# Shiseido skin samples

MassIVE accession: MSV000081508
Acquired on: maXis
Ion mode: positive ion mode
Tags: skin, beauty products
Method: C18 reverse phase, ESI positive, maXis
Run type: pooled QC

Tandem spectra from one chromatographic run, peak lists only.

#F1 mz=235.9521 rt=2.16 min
MEDIUM, 5-30% | 207.803,217.074
TALL, >30% | 129.053,173.934,176.973,198.933,205.141,207.053,211.145,216.946,220.929,224.135,228.015,235.952

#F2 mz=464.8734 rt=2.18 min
MEDIUM, 5-30% | 415.364
TALL, >30% | 314.852,332.862,360.180,368.884,374.866,386.908,392.836,412.883,428.850,446.857,446.873,458.836,464.876

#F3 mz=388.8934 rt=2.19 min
MEDIUM, 5-30% | 248.939,272.886
TALL, >30% | 311.869,314.832,316.851,334.865,350.866,359.254,360.866,368.874,370.879,372.891,386.893,387.240

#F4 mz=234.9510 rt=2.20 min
SHORT, <5% | 189.065
MEDIUM, 5-30% | 163.031,166.934,179.103,180.915,185.950,193.953,198.939,207.049,208.054,216.938,225.066,226.035
TALL, >30% | 234.950

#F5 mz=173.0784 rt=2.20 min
SHORT, <5% | 107.969,124.973,154.965
MEDIUM, 5-30% | 96.996,106.963,115.970,133.980,134.979,142.986,156.976,162.001,162.105,163.961
TALL, >30% | 173.079

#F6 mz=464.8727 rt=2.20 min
MEDIUM, 5-30% | 325.850,350.879,362.024,430.841,448.867
TALL, >30% | 332.869,368.894,374.823,392.829,401.828,428.857,446.866,447.867,464.878

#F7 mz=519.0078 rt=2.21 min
TALL, >30% | 364.192,370.702,377.977,384.788,429.391,430.324,451.479,472.828,480.127,492.143,498.496,502.802,507.492,507.958

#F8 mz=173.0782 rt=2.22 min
SHORT, <5% | 115.975,119.088,140.047,145.953,146.949,150.015,154.955,156.973
MEDIUM, 5-30% | 97.958,124.974,133.979,142.985,163.961
TALL, >30% | 173.079

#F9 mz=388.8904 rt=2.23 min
TALL, >30% | 302.876,312.874,319.901,332.886,334.863,342.361,350.870,367.965,368.872,370.886,373.860,375.885,387.275,388.895

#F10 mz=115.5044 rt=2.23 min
MEDIUM, 5-30% | 106.539
TALL, >30% | 115.502

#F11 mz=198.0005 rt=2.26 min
MEDIUM, 5-30% | 115.040,134.946,152.954,156.960,157.950,167.041,176.983,178.978,192.990,193.031,194.105
TALL, >30% | 138.964,174.985,198.002

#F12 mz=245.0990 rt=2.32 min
SHORT, <5% | 134.966
MEDIUM, 5-30% | 115.060,194.907,199.931,224.937,230.931,239.941
TALL, >30% | 245.103

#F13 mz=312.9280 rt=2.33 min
MEDIUM, 5-30% | 201.084,265.080,270.929,277.908,278.086,278.876,287.957,288.909,290.905,293.196,311.254
TALL, >30% | 276.913,294.925,312.930

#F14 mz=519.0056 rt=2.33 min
MEDIUM, 5-30% | 168.973,175.987,358.765,366.839,442.491,446.865,457.800,464.807,482.962,485.208,492.811,508.001
TALL, >30% | 498.493,507.502

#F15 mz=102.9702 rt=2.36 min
SHORT, <5% | 85.023,88.995,90.076
MEDIUM, 5-30% | 97.994,102.970
TALL, >30% | 84.959,88.023,97.030

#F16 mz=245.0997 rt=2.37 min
SHORT, <5% | 128.004,198.961
MEDIUM, 5-30% | 190.922,198.139,213.920,229.084,234.919
TALL, >30% | 245.099

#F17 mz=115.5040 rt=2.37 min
MEDIUM, 5-30% | 108.905
TALL, >30% | 98.990,113.002

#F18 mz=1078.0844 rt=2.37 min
SHORT, <5% | 155.040,155.066,774.307,782.687,794.205,795.150,844.372,922.012,932.754,943.985,1021.243
MEDIUM, 5-30% | 157.046,158.085
TALL, >30% | 157.084

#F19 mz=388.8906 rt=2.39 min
MEDIUM, 5-30% | 290.906,329.904
TALL, >30% | 256.884,298.832,300.904,334.871,341.231,352.886,354.886,368.878,370.879,372.025,387.238,388.892

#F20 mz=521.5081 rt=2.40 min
MEDIUM, 5-30% | 404.817,411.937,453.946,470.797,476.313,477.337,479.301
TALL, >30% | 349.898,498.494,499.004,507.495,507.513,508.013,509.495

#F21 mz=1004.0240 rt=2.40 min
MEDIUM, 5-30% | 157.082,523.768,588.916,591.739,594.189,606.743,677.995,716.673,792.785,829.597,872.143,910.609,944.172
TALL, >30% | 943.997

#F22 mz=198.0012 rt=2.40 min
SHORT, <5% | 180.955
MEDIUM, 5-30% | 117.946,134.943,138.966,158.001,173.928,181.959,195.232
TALL, >30% | 174.978,198.001

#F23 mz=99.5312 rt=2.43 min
MEDIUM, 5-30% | 97.896
TALL, >30% | 79.019,80.995,88.022,97.004

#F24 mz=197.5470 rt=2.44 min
MEDIUM, 5-30% | 124.039,157.012,161.019,167.013,179.024
TALL, >30% | 106.995,127.048,156.011,162.032,175.132,175.962,180.044,186.040,195.043

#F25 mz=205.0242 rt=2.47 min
MEDIUM, 5-30% | 93.056,130.967,153.973,158.009,159.028,163.995,171.982,182.144,186.967,191.006,205.021
TALL, >30% | 108.045,156.012,189.996

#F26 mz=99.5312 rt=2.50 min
MEDIUM, 5-30% | 79.112
TALL, >30% | 79.019,87.989,88.023,97.028

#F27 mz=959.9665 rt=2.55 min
SHORT, <5% | 418.865,531.783,825.953,829.767,832.640,850.179
MEDIUM, 5-30% | 586.284,677.968,738.728,739.643,747.280,815.670,957.985
TALL, >30% | 959.964

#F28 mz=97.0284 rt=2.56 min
MEDIUM, 5-30% | 87.682
TALL, >30% | 78.995,88.007

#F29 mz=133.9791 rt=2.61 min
MEDIUM, 5-30% | 97.991,115.999,116.966
TALL, >30% | 133.980

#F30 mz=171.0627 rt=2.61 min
SHORT, <5% | 115.968,142.105,164.095
MEDIUM, 5-30% | 115.007,124.972,133.978,135.957,142.986,152.949,163.968
TALL, >30% | 171.065

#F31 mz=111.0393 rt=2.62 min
MEDIUM, 5-30% | 74.965,79.018,81.016,83.049,87.004,89.020,94.005,96.011,99.013,101.041,109.042
TALL, >30% | 88.025,97.028,100.033

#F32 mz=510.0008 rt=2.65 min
MEDIUM, 5-30% | 175.995,288.790,367.299,395.473,428.851,429.855,435.827,442.498,453.450,454.942,498.986
TALL, >30% | 498.487,507.494,508.004

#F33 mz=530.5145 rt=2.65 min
TALL, >30% | 253.913,321.927,361.373,366.170,377.415,422.145,450.144,498.490,506.805,507.496,507.583,508.015,519.522,528.493

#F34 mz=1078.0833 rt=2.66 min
SHORT, <5% | 162.851,625.732,766.008,863.226,866.979,944.019,944.999,953.189,1007.604
MEDIUM, 5-30% | 157.048,158.086,159.089
TALL, >30% | 157.083

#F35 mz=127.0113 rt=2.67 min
MEDIUM, 5-30% | 105.035
TALL, >30% | 84.959,97.989,99.001,109.023,112.032,113.036,116.004,118.026

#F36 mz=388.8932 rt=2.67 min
MEDIUM, 5-30% | 298.849,308.911,336.869,336.971,352.885,368.880,369.170,370.888,372.890,387.204,387.225,387.267
TALL, >30% | 292.908,388.898

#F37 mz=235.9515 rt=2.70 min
MEDIUM, 5-30% | 103.954,145.017,163.022,199.827,207.056,214.929,219.054
TALL, >30% | 173.047,189.041,193.949,198.928,199.927,216.941,232.854

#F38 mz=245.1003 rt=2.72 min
SHORT, <5% | 107.056,211.116
MEDIUM, 5-30% | 156.008,164.923,180.000,185.978,205.986,207.982,209.949,227.016,230.931,235.019,240.978
TALL, >30% | 245.096

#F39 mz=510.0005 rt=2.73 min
TALL, >30% | 95.010,166.023,298.876,385.875,446.854,454.294,454.384,480.490,489.514,492.877,498.491,499.000,499.495,507.504

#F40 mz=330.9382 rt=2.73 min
MEDIUM, 5-30% | 290.953,296.923,328.916
TALL, >30% | 250.928,258.903,276.911,290.894,294.923,299.908,305.943,308.907,312.932,313.199,313.926

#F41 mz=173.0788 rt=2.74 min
SHORT, <5% | 91.051,115.003,128.018,138.964,171.070
MEDIUM, 5-30% | 116.016,124.973,133.979,134.976,142.987,143.984,145.952,156.967
TALL, >30% | 173.078

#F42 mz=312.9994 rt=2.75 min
MEDIUM, 5-30% | 108.044,212.915,223.057,258.897,294.919,294.980,295.929,305.001,310.993,311.255
TALL, >30% | 156.010,276.912,285.020,312.999

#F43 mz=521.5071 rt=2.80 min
MEDIUM, 5-30% | 223.904,350.970,362.888,379.856,395.481,424.471,432.474,446.854,452.936,487.777,508.769,510.503
TALL, >30% | 498.493,507.505

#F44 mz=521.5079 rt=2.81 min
MEDIUM, 5-30% | 232.918,319.917,322.879,340.942,360.863,428.832,446.844,499.014,510.006,519.013
TALL, >30% | 451.487,498.493,507.496,508.004

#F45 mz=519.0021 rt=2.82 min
MEDIUM, 5-30% | 308.838,324.022,337.949,374.419,395.476,414.477,441.309,451.500,492.867,498.998,508.002,515.748
TALL, >30% | 498.493,507.495

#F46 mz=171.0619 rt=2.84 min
MEDIUM, 5-30% | 96.995,106.966,115.965,133.978,142.989,152.954,160.070,162.007,163.957
TALL, >30% | 171.064

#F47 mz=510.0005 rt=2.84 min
MEDIUM, 5-30% | 295.823,321.924,333.390,336.853,341.813,388.753,415.158,434.783,467.156,483.321,498.997,508.006
TALL, >30% | 498.494,507.496

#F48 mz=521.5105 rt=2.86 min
MEDIUM, 5-30% | 165.000,299.973,368.873,446.868,451.487,470.830,471.145,480.522,490.849,504.898,508.000,517.009
TALL, >30% | 498.497,507.497

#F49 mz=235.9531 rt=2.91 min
MEDIUM, 5-30% | 115.011,148.991,175.935,191.069,219.053,219.214
TALL, >30% | 189.044,191.181,198.931,199.928,202.955,207.054,216.943,235.951

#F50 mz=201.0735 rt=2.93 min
SHORT, <5% | 96.934,156.064,159.952
MEDIUM, 5-30% | 140.958,148.951,157.053,158.987,166.994,171.969,174.984,182.958,183.177,184.966
TALL, >30% | 201.074

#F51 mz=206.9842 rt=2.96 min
MEDIUM, 5-30% | 125.988,153.076,162.012,171.961
TALL, >30% | 110.105,125.970,134.945,159.977,170.959,184.971,188.983,196.972,197.024

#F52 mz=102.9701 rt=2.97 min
SHORT, <5% | 99.903
MEDIUM, 5-30% | 79.019,81.016,88.024,97.028,98.010,100.029,102.970
TALL, >30% | 84.960

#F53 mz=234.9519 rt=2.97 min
MEDIUM, 5-30% | 101.060,139.150,145.017,197.947,198.937,207.061,208.053,212.917,216.940,217.940,219.131,225.063,226.064
TALL, >30% | 234.954

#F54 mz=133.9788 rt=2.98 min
SHORT, <5% | 117.868
TALL, >30% | 106.966,115.974,124.972,133.980

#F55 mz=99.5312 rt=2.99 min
MEDIUM, 5-30% | 80.995,97.007
TALL, >30% | 79.018,88.022,97.028

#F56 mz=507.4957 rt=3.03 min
MEDIUM, 5-30% | 248.925,329.878,368.883,399.853,415.328,418.381,433.484,442.294,448.847,450.825,484.807,505.333
TALL, >30% | 498.491,507.496

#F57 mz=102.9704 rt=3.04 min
MEDIUM, 5-30% | 81.520,88.024,90.521
TALL, >30% | 84.959,102.970

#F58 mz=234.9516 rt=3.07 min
MEDIUM, 5-30% | 152.005,163.026,174.025,180.929,191.054,191.937,198.941,199.936,216.988,219.049
TALL, >30% | 207.055,216.943,234.953

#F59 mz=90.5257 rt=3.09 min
SHORT, <5% | 90.523
TALL, >30% | 79.018,88.023

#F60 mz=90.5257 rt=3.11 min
MEDIUM, 5-30% | 77.660,83.037
TALL, >30% | 79.017,88.022

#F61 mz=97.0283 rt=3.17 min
TALL, >30% | 78.996

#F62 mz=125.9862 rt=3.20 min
MEDIUM, 5-30% | 107.132
TALL, >30% | 78.997,80.992,84.958,88.959,99.004,102.970,111.034,116.931,120.980

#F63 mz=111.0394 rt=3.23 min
MEDIUM, 5-30% | 78.919,92.096,101.037
TALL, >30% | 74.975,79.004,79.028,81.936,87.004,88.021,90.008,100.032

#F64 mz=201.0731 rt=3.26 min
SHORT, <5% | 159.968,174.984,183.146
MEDIUM, 5-30% | 116.973,158.038,176.993,181.988,182.985,191.942,194.990,198.907
TALL, >30% | 201.074

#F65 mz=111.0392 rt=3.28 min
SHORT, <5% | 99.109
MEDIUM, 5-30% | 79.017,99.013,100.032
TALL, >30% | 88.023,97.035

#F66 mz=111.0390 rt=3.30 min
MEDIUM, 5-30% | 83.253,98.714,99.300
TALL, >30% | 87.009,88.023,90.525,98.512,98.986,99.529

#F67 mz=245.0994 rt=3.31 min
MEDIUM, 5-30% | 149.012,182.919,208.929,213.920,223.922
TALL, >30% | 245.102

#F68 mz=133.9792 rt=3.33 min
TALL, >30% | 115.969,116.968,121.999,130.882,133.982

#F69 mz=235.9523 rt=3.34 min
MEDIUM, 5-30% | 193.047,198.941,214.838,216.940,228.859
TALL, >30% | 115.009,161.101,207.055,211.959,218.034,219.056,225.062

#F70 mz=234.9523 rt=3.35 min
SHORT, <5% | 168.935,202.944,225.062,233.158
MEDIUM, 5-30% | 174.924,185.922,193.948,198.911,198.933,209.951,216.953,218.944
TALL, >30% | 207.055,234.953

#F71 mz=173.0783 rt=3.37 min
SHORT, <5% | 110.006,124.974,138.961,141.959,145.945,146.030,148.051,156.993
MEDIUM, 5-30% | 133.979,142.988,168.027
TALL, >30% | 173.080

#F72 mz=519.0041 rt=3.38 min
MEDIUM, 5-30% | 150.966,253.994,266.861,329.984,406.886,429.038,433.469,470.200,480.312,498.986,511.022,516.491
TALL, >30% | 498.493,507.497

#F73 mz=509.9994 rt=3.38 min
TALL, >30% | 249.936,253.928,254.872,321.919,389.764,410.866,411.864,414.828,421.517,437.494,477.468,489.480,498.499,507.505

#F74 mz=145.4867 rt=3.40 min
SHORT, <5% | 98.007,127.992
MEDIUM, 5-30% | 94.017,110.006,110.098,113.034,115.975,120.980,128.019,143.980
TALL, >30% | 122.021,142.985

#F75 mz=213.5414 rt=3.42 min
MEDIUM, 5-30% | 108.047,152.039,156.013,157.924,162.010,193.079,194.026,195.116,212.034
TALL, >30% | 143.039,161.048,170.054,193.031,202.033

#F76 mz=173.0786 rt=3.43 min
SHORT, <5% | 115.005,134.092,134.175,145.946
MEDIUM, 5-30% | 124.973,133.927,133.981,137.975,138.965,142.986,153.048,156.971
TALL, >30% | 173.078

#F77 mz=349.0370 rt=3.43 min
MEDIUM, 5-30% | 93.056,156.012,247.120,272.018,304.999,314.073,330.889,333.062,333.968,338.879
TALL, >30% | 311.083,330.052,331.052,349.035

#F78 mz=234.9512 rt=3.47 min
SHORT, <5% | 225.040
MEDIUM, 5-30% | 101.063,130.052,181.035,189.048,207.019,207.052,212.029,216.951,219.059
TALL, >30% | 198.933,234.951

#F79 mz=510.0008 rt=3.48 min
MEDIUM, 5-30% | 201.074,247.930,379.293,394.822,399.769,401.343,409.397,420.208,442.483,484.935,489.808
TALL, >30% | 498.488,507.495,508.000

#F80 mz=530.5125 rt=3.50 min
MEDIUM, 5-30% | 150.966,170.969,253.909,262.916,368.971,389.852,395.484,413.900,450.860,454.047,488.332,508.148,512.281
TALL, >30% | 507.500

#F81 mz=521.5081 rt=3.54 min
MEDIUM, 5-30% | 182.117,252.947,385.856,386.861,395.483,451.497,498.989,507.583,516.485
TALL, >30% | 320.912,433.942,498.496,507.495,508.001

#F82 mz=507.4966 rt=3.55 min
MEDIUM, 5-30% | 236.961,277.853,376.382,390.853,399.367,419.871,420.169,426.495,452.549,452.792,466.831,480.495
TALL, >30% | 498.486,507.502

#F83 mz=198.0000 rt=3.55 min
MEDIUM, 5-30% | 163.084
TALL, >30% | 152.020,166.943,166.970,174.978,181.009,189.053,189.130,192.981

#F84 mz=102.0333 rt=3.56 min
MEDIUM, 5-30% | 79.016,84.008,90.020
TALL, >30% | 84.961,88.022

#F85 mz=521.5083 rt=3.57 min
MEDIUM, 5-30% | 302.853,314.373,331.885,366.867,422.838,429.824,440.816,451.490,452.801,479.782,516.514
TALL, >30% | 454.939,498.496,507.497

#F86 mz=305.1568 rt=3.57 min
MEDIUM, 5-30% | 113.063,197.940,213.919,243.023,248.936,257.129,268.913,270.924,273.151,275.887,278.935,291.923,297.902
TALL, >30% | 305.160

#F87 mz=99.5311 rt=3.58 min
MEDIUM, 5-30% | 79.022,80.990,87.005,89.022
TALL, >30% | 88.023,97.030

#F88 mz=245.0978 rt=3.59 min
SHORT, <5% | 130.016,237.143
MEDIUM, 5-30% | 172.064,174.935,185.039,200.944
TALL, >30% | 245.100

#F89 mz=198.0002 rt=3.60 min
MEDIUM, 5-30% | 134.025,156.961,158.970,166.949,167.036,169.085,177.980,180.987,192.986,194.969
TALL, >30% | 174.083,174.983,198.001

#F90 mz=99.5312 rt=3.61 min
MEDIUM, 5-30% | 78.001,79.016,80.995,87.956,96.013,97.010,97.025
TALL, >30% | 88.023

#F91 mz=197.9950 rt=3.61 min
MEDIUM, 5-30% | 180.067
TALL, >30% | 84.962,125.001,145.016,161.014,163.029,174.986,177.996,178.945,178.977,180.943,180.993,186.071,193.037
